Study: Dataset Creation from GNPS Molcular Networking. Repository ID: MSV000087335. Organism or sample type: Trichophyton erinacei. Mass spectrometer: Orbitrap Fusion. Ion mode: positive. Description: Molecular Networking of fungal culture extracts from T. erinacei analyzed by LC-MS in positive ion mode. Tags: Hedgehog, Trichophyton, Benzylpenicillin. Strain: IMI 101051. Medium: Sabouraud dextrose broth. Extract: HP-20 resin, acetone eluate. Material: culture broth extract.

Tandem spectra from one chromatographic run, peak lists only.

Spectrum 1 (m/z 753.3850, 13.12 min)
strong (>30%): 476.2101 595.3101 640.3110 641.2791 725.3990 726.4091 735.3860 736.3680
medium (5-30%): 448.2971 453.1651 477.1341 510.2151 538.3121 548.2170 596.2631 600.3060 623.2620 724.3680

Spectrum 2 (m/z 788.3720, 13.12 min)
strong (>30%): 601.2950
medium (5-30%): 488.1911 573.2900 574.2961 602.2881

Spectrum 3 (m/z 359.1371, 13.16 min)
strong (>30%): 314.1320 331.1031 332.0991 341.0901
medium (5-30%): 184.1741 198.0520 243.1011 260.0380 287.1211 289.1440 302.1100 303.1011 304.2531 313.1761 315.0061 316.2001 333.0350 342.0600

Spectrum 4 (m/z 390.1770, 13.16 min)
strong (>30%): 185.1250 319.1501 320.1821 360.2031 361.1181 362.1821 371.2201 372.1341
medium (5-30%): 213.1691 231.1070 243.0890 256.0891 277.1851 343.3031 344.0781 345.0670 347.1071 363.1821

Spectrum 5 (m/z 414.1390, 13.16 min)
strong (>30%): 309.0921 327.1170 366.1300 396.1250
medium (5-30%): 261.0950 310.0470 328.0540 348.0670 367.0830 368.1220 397.1300
weak (<5%): 279.1181

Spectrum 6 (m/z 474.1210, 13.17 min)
strong (>30%): 426.1600
medium (5-30%): 427.0990 456.1210 457.1170
weak (<5%): 455.2610

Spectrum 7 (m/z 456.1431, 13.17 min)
strong (>30%): 426.0311 438.1421 439.1400
medium (5-30%): 363.1370 374.1230 392.2371 393.0600 409.1761 427.1501 437.2291
weak (<5%): 410.1781 428.1740

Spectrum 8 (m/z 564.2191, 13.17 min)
strong (>30%): 245.0571 302.0960 399.1471 518.1960 519.2231 536.2101 546.1511
medium (5-30%): 235.1231 274.1011 284.1371 303.1261 320.1581 400.1831 417.1351 535.1381 537.1201 545.2070 547.1891

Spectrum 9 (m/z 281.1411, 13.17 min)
strong (>30%): 235.1141
medium (5-30%): 120.1201 166.0731 236.1361 263.1201

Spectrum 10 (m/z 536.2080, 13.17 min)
strong (>30%): 417.1690 518.1750 519.1351
medium (5-30%): 235.0771 235.9481 292.0461 302.1141 371.1701 389.1261 418.1041 422.1651 491.0821 520.1891
weak (<5%): 246.1881 372.1641 407.0800

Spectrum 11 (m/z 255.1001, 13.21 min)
strong (>30%): 158.0611 210.1711 227.1410
medium (5-30%): 130.0461 155.9981 157.1131 181.1791 208.1151 209.0791 226.1781 236.1541 237.1110 238.0981
weak (<5%): 185.1181 194.1631

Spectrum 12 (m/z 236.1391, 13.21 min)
strong (>30%): 219.1431
medium (5-30%): 150.0170 151.0181 167.1421 180.0431 190.1201 191.2181 207.1121 208.0891 209.1961 217.0581 218.0381 219.9680
weak (<5%): 168.0770 192.1841
